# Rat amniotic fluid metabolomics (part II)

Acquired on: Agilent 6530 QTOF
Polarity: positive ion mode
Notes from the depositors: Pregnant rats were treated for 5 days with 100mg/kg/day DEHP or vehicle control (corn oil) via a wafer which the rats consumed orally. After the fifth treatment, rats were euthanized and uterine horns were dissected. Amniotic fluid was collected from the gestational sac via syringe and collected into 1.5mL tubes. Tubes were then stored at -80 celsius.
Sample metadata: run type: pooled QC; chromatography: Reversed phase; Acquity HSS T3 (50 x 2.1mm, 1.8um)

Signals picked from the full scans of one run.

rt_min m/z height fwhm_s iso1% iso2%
21.94 539.313 8.1e4 3 58 -
21.95 520.341 8.9e5 3 30 6
21.97 551.314 3.5e4 3 62 -
21.98 544.342 3.4e5 3 29 6
21.98 566.324 1.9e5 4 29 -
21.98 482.327 1.6e5 3 25 5
21.98 291.648 1.4e5 3 31 -
21.98 260.640 7.5e4 4 26 -
21.98 478.295 5.0e4 3 26 6
21.98 504.308 1.1e5 4 25 5
21.98 568.339 5.5e4 3 31 -
21.99 385.294 1.5e5 5 21 4
21.99 502.294 1.0e5 3 29 -
21.99 590.323 3.3e4 4 33 10
22.00 270.624 5.0e4 3 29 -
22.00 526.295 3.5e4 3 32 11
22.02 143.960 3.8e4 61 - -
22.02 184.985 3.5e4 64 8 41
22.03 429.320 4.9e5 4 22 4
22.03 321.241 1.2e5 3 19 13
22.04 355.226 5.9e4 2 23 -
22.04 265.149 3.8e4 3 14 -
22.04 245.160 3.3e4 4 24 -
22.05 473.347 4.0e5 4 26 5
22.06 279.647 4.8e5 3 28 -
22.06 517.372 1.7e5 5 29 6
22.06 288.634 4.2e4 3 27 -
22.07 542.323 6.6e5 5 29 -
22.07 539.313 3.0e5 3 60 -
22.07 798.977 1.2e5 3 90 -
22.07 548.298 3.7e4 4 59 -
22.08 520.341 3.1e6 4 31 6
22.08 810.977 6.6e4 3 92 -
22.09 544.340 9.5e5 4 31 6
22.09 568.340 1.4e5 4 32 -
22.09 551.312 1.1e5 4 58 -
22.09 563.314 3.5e4 4 64 -
22.10 331.192 2.2e5 3 21 -
22.10 566.323 1.5e5 4 32 -
22.10 478.295 1.2e5 4 26 4
